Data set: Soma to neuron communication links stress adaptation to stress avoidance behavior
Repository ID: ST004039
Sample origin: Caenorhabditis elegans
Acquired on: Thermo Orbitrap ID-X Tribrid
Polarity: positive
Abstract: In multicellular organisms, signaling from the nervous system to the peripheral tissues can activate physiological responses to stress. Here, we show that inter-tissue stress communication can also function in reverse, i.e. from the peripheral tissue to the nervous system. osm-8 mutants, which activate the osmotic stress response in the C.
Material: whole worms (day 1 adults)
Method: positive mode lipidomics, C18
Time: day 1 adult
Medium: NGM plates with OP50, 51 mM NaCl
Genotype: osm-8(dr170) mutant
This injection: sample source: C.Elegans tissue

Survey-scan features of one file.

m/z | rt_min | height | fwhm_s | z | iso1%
368.352 | 1.00 | 7.4e5 | 6 | - | -
352.233 | 1.00 | 4.5e5 | 11 | - | -
262.201 | 1.00 | 4.2e5 | 14 | - | -
257.211 | 1.00 | 3.7e5 | 11 | - | -
387.180 | 1.00 | 3.6e5 | 9 | - | -
265.180 | 1.00 | 2.7e5 | 28 | - | -
462.242 | 1.00 | 2.0e5 | 6 | - | -
351.264 | 1.00 | 2.0e5 | 11 | - | -
384.275 | 1.00 | 1.9e5 | 18 | - | -
337.274 | 1.00 | 1.8e5 | 14 | - | -
255.122 | 1.00 | 1.7e5 | 15 | - | -
342.300 | 1.00 | 1.4e5 | 26 | - | -
460.327 | 1.00 | 1.3e5 | 8 | - | -
426.322 | 1.00 | 1.1e5 | 12 | - | -
419.301 | 1.03 | 5.9e5 | 6 | - | -
287.175 | 1.03 | 4.1e5 | 9 | - | -
372.265 | 1.03 | 3.4e5 | 6 | - | -
701.380 | 1.03 | 3.4e5 | 9 | - | -
295.154 | 1.03 | 3.3e5 | 17 | - | -
366.248 | 1.03 | 3.1e5 | 8 | - | -
284.222 | 1.03 | 2.7e5 | 26 | - | -
286.141 | 1.03 | 2.6e5 | 6 | - | -
330.264 | 1.03 | 2.3e5 | 26 | - | -
360.202 | 1.03 | 1.8e5 | 11 | - | -
367.247 | 1.03 | 1.7e5 | 18 | - | -
408.259 | 1.03 | 1.6e5 | 14 | - | -
269.247 | 1.03 | 1.6e5 | 15 | - | -
272.149 | 1.03 | 1.6e5 | 20 | - | -
261.185 | 1.03 | 1.5e5 | 14 | - | -
504.348 | 1.05 | 8.5e5 | 15 | 2 | 61
838.542 | 1.05 | 6.0e5 | 9 | 1 | 71
452.225 | 1.05 | 5.6e5 | 11 | - | -
281.211 | 1.05 | 5.3e5 | 17 | - | -
295.227 | 1.05 | 4.3e5 | 17 | - | -
328.285 | 1.05 | 4.3e5 | 8 | - | -
449.348 | 1.05 | 3.5e5 | 8 | - | -
295.190 | 1.05 | 3.2e5 | 49 | - | -
317.136 | 1.05 | 3.1e5 | 11 | - | -
414.248 | 1.05 | 1.6e5 | 11 | - | -
434.312 | 1.08 | 7.0e5 | 11 | - | -
269.211 | 1.08 | 6.1e5 | 15 | - | -
435.333 | 1.08 | 4.5e5 | 11 | - | -
384.311 | 1.08 | 4.0e5 | 26 | - | -
267.159 | 1.08 | 3.9e5 | 23 | - | -
313.201 | 1.08 | 3.2e5 | 20 | - | -
370.295 | 1.08 | 2.9e5 | 53 | - | -
340.211 | 1.08 | 2.7e5 | 18 | - | -
299.121 | 1.08 | 2.5e5 | 8 | - | -
339.216 | 1.08 | 2.4e5 | 20 | - | -
532.154 | 1.08 | 2.0e5 | 17 | - | -
525.230 | 1.08 | 1.9e5 | 9 | - | -
263.200 | 1.08 | 1.7e5 | 53 | - | -
398.241 | 1.10 | 6.2e5 | 11 | - | -
319.147 | 1.10 | 5.1e5 | 11 | - | -
460.290 | 1.10 | 5.1e5 | 12 | - | -
356.243 | 1.10 | 4.4e5 | 12 | - | -
297.133 | 1.10 | 3.7e5 | 21 | - | -
812.446 | 1.10 | 3.1e5 | 9 | 1 | 68
520.275 | 1.10 | 3.1e5 | 11 | - | -
337.237 | 1.10 | 2.7e5 | 37 | - | -
301.164 | 1.10 | 2.7e5 | 73 | - | -
398.326 | 1.10 | 2.5e5 | 40 | - | -
489.209 | 1.10 | 1.6e5 | 15 | - | -
502.265 | 1.13 | 7.6e5 | 9 | - | -
340.248 | 1.13 | 7.3e5 | 5 | - | -
472.269 | 1.13 | 6.9e5 | 12 | - | -
485.238 | 1.13 | 4.0e5 | 9 | - | -
358.222 | 1.13 | 4.0e5 | 26 | - | -
476.264 | 1.13 | 3.0e5 | 21 | - | -
400.305 | 1.13 | 2.5e5 | 20 | - | -
393.299 | 1.13 | 1.6e5 | 35 | - | -
277.107 | 1.15 | 8.3e5 | 12 | - | -
818.359 | 1.15 | 4.6e5 | 9 | - | -
456.793 | 1.15 | 3.9e5 | 18 | - | -
546.325 | 1.15 | 3.6e5 | 20 | - | -
353.268 | 1.15 | 3.1e5 | 24 | - | -
513.180 | 1.15 | 2.9e5 | 14 | - | -
530.296 | 1.15 | 2.7e5 | 9 | - | -
335.258 | 1.15 | 2.2e5 | 43 | - | -
431.206 | 1.15 | 2.1e5 | 23 | - | -
500.322 | 1.15 | 2.0e5 | 14 | - | -
345.191 | 1.15 | 1.9e5 | 58 | - | -
369.227 | 1.15 | 1.7e5 | 55 | - | -
439.199 | 1.18 | 7.7e5 | 17 | - | -
435.198 | 1.18 | 7.2e5 | 8 | - | -
279.123 | 1.18 | 6.7e5 | 11 | - | -
458.275 | 1.18 | 5.5e5 | 12 | - | -
374.217 | 1.18 | 5.1e5 | 12 | - | -
356.279 | 1.18 | 4.5e5 | 11 | - | -
945.357 | 1.18 | 4.1e5 | 11 | - | -
530.343 | 1.18 | 3.9e5 | 9 | - | -
415.438 | 1.18 | 3.7e5 | 12 | - | -
476.292 | 1.18 | 3.0e5 | 12 | - | -
414.981 | 1.18 | 2.6e5 | 12 | - | -
335.221 | 1.18 | 2.5e5 | 26 | - | -
390.212 | 1.18 | 2.1e5 | 137 | - | -
926.594 | 1.18 | 2.0e5 | 14 | - | -
367.284 | 1.18 | 1.8e5 | 35 | - | -
383.242 | 1.18 | 1.6e5 | 61 | - | -
531.152 | 1.21 | 7.9e5 | 11 | - | -
467.348 | 1.21 | 6.7e5 | 8 | - | -
268.227 | 1.21 | 5.7e5 | 11 | - | -
415.183 | 1.21 | 4.0e5 | 14 | - | -
446.238 | 1.21 | 4.0e5 | 12 | - | -
664.322 | 1.21 | 4.0e5 | 8 | - | -
264.196 | 1.21 | 3.7e5 | 15 | - | -
290.211 | 1.21 | 3.6e5 | 17 | - | -
846.389 | 1.21 | 3.3e5 | 8 | - | -
293.247 | 1.21 | 2.9e5 | 34 | - | -
533.148 | 1.21 | 2.7e5 | 18 | - | -
269.138 | 1.21 | 2.6e5 | 37 | - | -
757.448 | 1.21 | 2.6e5 | 18 | - | -
486.285 | 1.21 | 2.4e5 | 12 | - | -
463.801 | 1.23 | 4.1e5 | 14 | 2 | 81
415.177 | 1.23 | 4.0e5 | 8 | - | -
415.250 | 1.23 | 2.8e5 | 15 | - | -
502.279 | 1.26 | 2.5e5 | 29 | - | -
506.296 | 1.26 | 1.8e5 | 55 | - | -
334.238 | 1.28 | 7.0e5 | 6 | - | -
283.190 | 1.28 | 6.1e5 | 18 | - | -
297.242 | 1.28 | 4.0e5 | 37 | - | -
313.237 | 1.28 | 2.4e5 | 35 | - | -
367.247 | 1.28 | 2.0e5 | 9 | - | -
494.286 | 1.28 | 1.6e5 | 8 | - | -
377.305 | 1.28 | 1.6e5 | 17 | - | -
342.227 | 1.28 | 1.3e5 | 49 | - | -
283.227 | 1.31 | 4.5e5 | 23 | - | -
404.219 | 1.31 | 4.2e5 | 8 | - | -
365.268 | 1.31 | 2.0e5 | 18 | - | -
346.259 | 1.31 | 1.9e5 | 15 | - | -
328.212 | 1.31 | 1.9e5 | 34 | - | -
299.222 | 1.31 | 1.5e5 | 37 | - | -
266.248 | 1.31 | 1.5e5 | 6 | - | -
332.170 | 1.31 | 1.3e5 | 56 | - | -
430.316 | 1.31 | 1.3e5 | 55 | - | -
440.373 | 1.31 | 1.3e5 | 46 | - | -
440.337 | 1.31 | 9.2e4 | 30 | - | -
743.432 | 1.33 | 5.8e5 | 8 | 1 | 40
307.227 | 1.33 | 4.6e5 | 12 | - | -
409.175 | 1.33 | 4.4e5 | 6 | - | -
321.242 | 1.33 | 4.1e5 | 35 | - | -
279.232 | 1.33 | 3.3e5 | 49 | - | -
325.237 | 1.33 | 3.2e5 | 53 | - | -
474.297 | 1.33 | 2.8e5 | 12 | - | -
270.243 | 1.33 | 2.8e5 | 9 | - | -
445.246 | 1.33 | 2.1e5 | 6 | - | -
272.149 | 1.33 | 2.0e5 | 173 | - | -
358.259 | 1.33 | 2.0e5 | 24 | - | -
265.180 | 1.33 | 1.7e5 | 21 | - | -
386.290 | 1.33 | 1.5e5 | 46 | - | -
285.206 | 1.33 | 1.5e5 | 44 | - | -
291.232 | 1.33 | 1.5e5 | 34 | - | -
360.274 | 1.33 | 1.4e5 | 52 | - | -
374.290 | 1.33 | 1.4e5 | 46 | - | -
289.216 | 1.33 | 1.4e5 | 18 | - | -
341.268 | 1.33 | 1.4e5 | 50 | - | -
330.264 | 1.33 | 1.3e5 | 35 | - | -
277.180 | 1.33 | 1.2e5 | 33 | - | -
341.232 | 1.33 | 1.2e5 | 47 | - | -
304.191 | 1.33 | 1.1e5 | 6 | - | -
276.144 | 1.33 | 1.1e5 | 141 | - | -
355.211 | 1.33 | 1.0e5 | 55 | - | -
401.216 | 1.33 | 9.2e4 | 6 | - | -
472.363 | 1.33 | 9.0e4 | 8 | - | -
513.809 | 1.36 | 3.5e5 | 20 | - | -
504.280 | 1.36 | 2.8e5 | 14 | - | -
311.185 | 1.36 | 2.1e5 | 53 | - | -
1026.610 | 1.36 | 1.9e5 | 18 | - | -
344.243 | 1.36 | 1.8e5 | 49 | - | -
409.331 | 1.36 | 1.5e5 | 35 | - | -
322.180 | 1.36 | 1.2e5 | 8 | - | -
343.174 | 1.36 | 1.1e5 | 131 | - | -
470.384 | 1.36 | 9.4e4 | 44 | - | -
430.270 | 1.38 | 3.6e5 | 11 | 1 | 29
329.157 | 1.38 | 2.1e5 | 117 | - | -
611.390 | 1.38 | 2.0e5 | 11 | - | -
474.249 | 1.38 | 1.4e5 | 12 | - | -
364.188 | 1.38 | 1.3e5 | 6 | - | -
339.216 | 1.38 | 1.3e5 | 26 | - | -
636.360 | 1.38 | 1.2e5 | 9 | - | -
353.157 | 1.38 | 1.2e5 | 114 | - | -
566.317 | 1.38 | 9.2e4 | 41 | - | -
429.227 | 1.41 | 2.9e5 | 14 | - | -
285.170 | 1.41 | 2.2e5 | 84 | - | -
628.296 | 1.41 | 2.1e5 | 8 | - | -
546.270 | 1.41 | 2.0e5 | 9 | - | -
372.238 | 1.41 | 1.6e5 | 47 | - | -
426.321 | 1.41 | 1.6e5 | 35 | - | -
426.358 | 1.41 | 1.5e5 | 35 | - | -
354.300 | 1.41 | 1.3e5 | 46 | - | -
876.416 | 1.41 | 1.0e5 | 11 | - | -
304.300 | 1.43 | 4.1e5 | 9 | - | -
283.154 | 1.43 | 2.4e5 | 221 | - | -
266.211 | 1.43 | 2.2e5 | 11 | - | -
358.295 | 1.43 | 1.9e5 | 38 | - | -
518.275 | 1.43 | 1.7e5 | 11 | - | -
574.301 | 1.43 | 1.5e5 | 6 | - | -
832.390 | 1.43 | 1.5e5 | 12 | - | -
454.352 | 1.43 | 1.0e5 | 55 | - | -
473.217 | 1.43 | 1.0e5 | 8 | - | -
325.274 | 1.46 | 3.3e5 | 49 | - | -
368.316 | 1.46 | 2.5e5 | 17 | - | -
490.243 | 1.46 | 2.1e5 | 11 | - | -
391.320 | 1.46 | 1.5e5 | 37 | - | -
327.141 | 1.46 | 1.5e5 | 117 | - | -
315.180 | 1.46 | 1.2e5 | 149 | - | -
283.115 | 1.46 | 1.2e5 | 116 | - | -
309.170 | 1.46 | 1.1e5 | 82 | - | -
279.101 | 1.46 | 1.1e5 | 9 | - | -
305.211 | 1.46 | 1.1e5 | 14 | - | -
406.207 | 1.46 | 1.0e5 | 90 | - | -
274.201 | 1.46 | 8.8e4 | 35 | - | -
1051.715 | 1.48 | 5.9e5 | 11 | 1 | 67
625.442 | 1.48 | 5.0e5 | 6 | 1 | 43
307.263 | 1.48 | 4.9e5 | 20 | 1 | 22
309.242 | 1.48 | 4.7e5 | 35 | 1 | 22
359.179 | 1.48 | 4.6e5 | 17 | 1 | 25
304.175 | 1.48 | 2.8e5 | 598 | - | -
564.338 | 1.48 | 2.4e5 | 18 | - | -
381.188 | 1.48 | 1.4e5 | 129 | - | -
459.220 | 1.48 | 1.3e5 | 47 | - | -
455.225 | 1.48 | 1.2e5 | 114 | - | -
343.248 | 1.48 | 1.1e5 | 18 | - | -
273.133 | 1.48 | 1.1e5 | 131 | - | -
383.205 | 1.48 | 1.1e5 | 138 | - | -
788.364 | 1.48 | 1.1e5 | 11 | - | -
569.293 | 1.48 | 1.1e5 | 12 | - | -
280.954 | 1.48 | 1.0e5 | 49 | - | -
450.233 | 1.48 | 1.0e5 | 27 | - | -
387.199 | 1.48 | 9.8e4 | 55 | - | -
926.594 | 1.48 | 9.3e4 | 8 | - | -
567.364 | 1.51 | 8.6e5 | 9 | 1 | 39
561.230 | 1.51 | 3.8e5 | 9 | 1 | 36
516.308 | 1.51 | 3.3e5 | 11 | 1 | 42
311.258 | 1.51 | 2.8e5 | 34 | - | -
255.123 | 1.51 | 2.2e5 | 62 | - | -
540.374 | 1.51 | 1.8e5 | 14 | - | -
376.197 | 1.51 | 1.8e5 | 239 | - | -
351.243 | 1.51 | 1.6e5 | 27 | 3 | 87
626.353 | 1.51 | 1.6e5 | 6 | - | -
339.141 | 1.51 | 1.5e5 | 119 | - | -
302.160 | 1.51 | 1.2e5 | 117 | - | -
407.315 | 1.51 | 1.2e5 | 35 | - | -
357.191 | 1.51 | 1.1e5 | 132 | - | -
539.248 | 1.51 | 1.1e5 | 6 | - | -
298.246 | 1.51 | 9.6e4 | 12 | - | -
438.233 | 1.51 | 9.5e4 | 141 | - | -
442.316 | 1.51 | 8.7e4 | 33 | - | -
584.306 | 1.54 | 5.5e5 | 9 | 1 | 32
388.269 | 1.54 | 2.4e5 | 53 | - | -
288.290 | 1.54 | 1.7e5 | 9 | - | -
319.263 | 1.54 | 1.1e5 | 18 | - | -
588.336 | 1.54 | 1.1e5 | 14 | - | -
402.321 | 1.54 | 9.9e4 | 50 | - | -
303.232 | 1.54 | 9.1e4 | 9 | - | -
534.288 | 1.56 | 3.2e5 | 12 | 1 | 26
613.406 | 1.56 | 2.8e5 | 8 | - | -
506.257 | 1.56 | 2.4e5 | 15 | - | -
576.369 | 1.56 | 1.8e5 | 23 | 2 | 81
523.312 | 1.56 | 1.8e5 | 14 | - | -
376.269 | 1.56 | 1.6e5 | 38 | - | -
650.365 | 1.56 | 1.4e5 | 20 | - | -
562.322 | 1.56 | 1.3e5 | 23 | - | -
314.196 | 1.56 | 1.2e5 | 49 | - | -
472.327 | 1.56 | 9.3e4 | 43 | - | -
482.384 | 1.56 | 8.9e4 | 20 | - | -
520.347 | 1.56 | 8.9e4 | 35 | - | -
251.200 | 1.59 | 7.6e5 | 14 | 1 | 17
306.191 | 1.59 | 3.0e5 | 52 | - | -
348.238 | 1.59 | 2.6e5 | 49 | - | -
253.216 | 1.59 | 2.3e5 | 59 | - | -
356.316 | 1.59 | 1.7e5 | 34 | - | -
489.230 | 1.59 | 1.5e5 | 18 | - | -
424.254 | 1.59 | 1.3e5 | 46 | - | -
268.227 | 1.59 | 1.2e5 | 18 | - | -
448.290 | 1.61 | 3.5e5 | 49 | - | -
374.254 | 1.61 | 2.5e5 | 50 | - | -
406.280 | 1.61 | 1.9e5 | 46 | - | -
382.332 | 1.61 | 1.2e5 | 35 | - | -
262.165 | 1.61 | 9.1e4 | 129 | - | -
386.217 | 1.61 | 9.1e4 | 27 | - | -
641.437 | 1.64 | 2.3e5 | 24 | - | -
388.233 | 1.64 | 2.3e5 | 53 | - | -
474.306 | 1.64 | 1.9e5 | 32 | - | -
390.285 | 1.64 | 1.6e5 | 43 | - | -
413.178 | 1.64 | 1.1e5 | 47 | - | -
454.389 | 1.64 | 1.1e5 | 43 | - | -
399.237 | 1.64 | 1.0e5 | 55 | - | -
402.212 | 1.64 | 1.0e5 | 21 | - | -
420.295 | 1.64 | 1.0e5 | 44 | - | -
423.347 | 1.64 | 9.2e4 | 24 | - | -
334.186 | 1.66 | 8.2e5 | 654 | - | -
336.202 | 1.66 | 4.1e5 | 456 | - | -
266.150 | 1.66 | 4.1e5 | 11 | - | -
510.270 | 1.66 | 3.0e5 | 9 | - | -
516.243 | 1.66 | 2.4e5 | 6 | - | -
587.332 | 1.66 | 2.1e5 | 17 | - | -
559.300 | 1.66 | 2.1e5 | 17 | 1 | 50
402.285 | 1.66 | 1.9e5 | 46 | - | -
540.316 | 1.66 | 1.9e5 | 12 | - | -
492.307 | 1.66 | 1.4e5 | 8 | - | -
600.327 | 1.66 | 1.1e5 | 9 | - | -
403.194 | 1.66 | 9.6e4 | 70 | - | -
401.178 | 1.66 | 9.2e4 | 46 | - | -
355.173 | 1.66 | 9.1e4 | 27 | - | -
258.170 | 1.66 | 8.9e4 | 12 | - | -
263.085 | 1.69 | 5.4e5 | 12 | - | -
525.280 | 1.69 | 5.0e5 | 8 | 1 | 32
452.322 | 1.69 | 3.4e5 | 12 | - | -
696.387 | 1.69 | 2.9e5 | 21 | 1 | 33
568.348 | 1.69 | 2.8e5 | 8 | - | -
464.285 | 1.69 | 2.6e5 | 47 | - | -
711.407 | 1.69 | 1.8e5 | 17 | 1 | 54
505.183 | 1.69 | 1.8e5 | 6 | - | -
526.300 | 1.69 | 1.6e5 | 9 | - | -
508.275 | 1.69 | 1.2e5 | 132 | - | -
414.285 | 1.69 | 1.1e5 | 44 | - | -
457.278 | 1.69 | 1.0e5 | 11 | - | -
367.211 | 1.69 | 9.6e4 | 111 | - | -
449.295 | 1.69 | 9.1e4 | 21 | - | -
513.268 | 1.69 | 9.0e4 | 26 | - | -
408.259 | 1.71 | 3.6e5 | 49 | - | -
334.222 | 1.71 | 3.3e5 | 47 | - | -
352.233 | 1.71 | 2.9e5 | 47 | - | -
294.206 | 1.71 | 2.8e5 | 12 | - | -
288.180 | 1.71 | 2.4e5 | 56 | - | -
857.464 | 1.71 | 2.4e5 | 17 | 1 | 44
323.146 | 1.71 | 1.5e5 | 143 | - | -
311.146 | 1.71 | 1.5e5 | 50 | - | -
629.427 | 1.71 | 1.3e5 | 8 | - | -
350.254 | 1.71 | 1.2e5 | 30 | - | -
357.152 | 1.71 | 1.1e5 | 47 | - | -
401.216 | 1.71 | 9.4e4 | 75 | - | -
464.321 | 1.71 | 9.0e4 | 23 | - | -
342.191 | 1.71 | 8.9e4 | 17 | - | -
411.273 | 1.71 | 8.7e4 | 59 | - | -
388.242 | 1.74 | 7.8e5 | 11 | 1 | 23
436.254 | 1.74 | 4.1e5 | 59 | - | -
416.264 | 1.74 | 2.6e5 | 38 | - | -
442.258 | 1.74 | 2.4e5 | 11 | - | -
257.138 | 1.74 | 2.1e5 | 158 | - | -
414.227 | 1.74 | 1.9e5 | 11 | - | -
251.128 | 1.74 | 1.9e5 | 26 | - | -
446.326 | 1.74 | 1.8e5 | 8 | - | -
321.279 | 1.74 | 1.8e5 | 18 | - | -
305.247 | 1.74 | 1.7e5 | 53 | - | -
491.287 | 1.74 | 1.7e5 | 15 | - | -
260.149 | 1.74 | 1.5e5 | 141 | - | -
443.263 | 1.74 | 1.4e5 | 32 | - | -
476.322 | 1.74 | 1.3e5 | 52 | - | -
271.115 | 1.74 | 1.2e5 | 111 | - | -
1053.721 | 1.74 | 1.1e5 | 8 | - | -
273.170 | 1.74 | 1.1e5 | 123 | - | -
412.378 | 1.74 | 1.1e5 | 15 | - | -
382.243 | 1.74 | 1.0e5 | 132 | - | -
350.181 | 1.74 | 1.0e5 | 27 | - | -
385.314 | 1.74 | 1.0e5 | 6 | - | -
536.306 | 1.74 | 9.8e4 | 41 | - | -
434.311 | 1.74 | 9.7e4 | 40 | - | -
293.175 | 1.74 | 9.7e4 | 44 | - | -
340.292 | 1.74 | 9.1e4 | 17 | - | -
367.321 | 1.76 | 2.9e5 | 15 | - | -
255.232 | 1.76 | 1.6e5 | 21 | - | -
455.171 | 1.76 | 1.5e5 | 12 | - | -
276.180 | 1.76 | 1.1e5 | 49 | - | -
289.164 | 1.76 | 1.0e5 | 117 | - | -
336.253 | 1.76 | 9.5e4 | 14 | - | -
363.289 | 1.76 | 9.0e4 | 44 | - | -
256.227 | 1.79 | 6.8e5 | 12 | - | -
450.204 | 1.79 | 4.7e5 | 12 | - | -
265.216 | 1.79 | 3.9e5 | 37 | - | -
384.347 | 1.79 | 3.1e5 | 17 | - | -
300.180 | 1.79 | 2.7e5 | 56 | - | -
491.231 | 1.79 | 2.6e5 | 8 | - | -
298.347 | 1.79 | 1.9e5 | 11 | - | -
361.195 | 1.79 | 1.5e5 | 18 | - | -
452.201 | 1.79 | 1.3e5 | 12 | - | -
904.550 | 1.79 | 1.2e5 | 14 | - | -
407.248 | 1.79 | 1.0e5 | 38 | - | -
493.227 | 1.79 | 9.5e4 | 12 | - | -
472.290 | 1.81 | 7.4e5 | 12 | 1 | 26
267.232 | 1.81 | 6.7e5 | 23 | 1 | 21
522.327 | 1.81 | 1.5e5 | 41 | - | -
294.861 | 1.81 | 1.4e5 | 12 | - | -
347.226 | 1.81 | 1.1e5 | 44 | - | -
371.206 | 1.81 | 9.0e4 | 15 | - | -
564.306 | 1.84 | 3.8e5 | 11 | 1 | 28
379.216 | 1.84 | 2.5e5 | 143 | - | -
372.311 | 1.84 | 1.6e5 | 41 | - | -
397.183 | 1.84 | 1.5e5 | 131 | - | -
410.238 | 1.84 | 1.4e5 | 52 | - | -
370.331 | 1.84 | 1.4e5 | 46 | - | -
504.317 | 1.84 | 1.4e5 | 47 | - | -
488.285 | 1.84 | 1.3e5 | 49 | - | -
349.274 | 1.84 | 1.3e5 | 52 | - | -
522.291 | 1.84 | 1.1e5 | 38 | - | -
522.259 | 1.84 | 1.1e5 | 8 | - | -
339.216 | 1.84 | 1.0e5 | 17 | - | -
492.316 | 1.84 | 9.0e4 | 26 | - | -
480.308 | 1.87 | 5.0e5 | 9 | 1 | 23
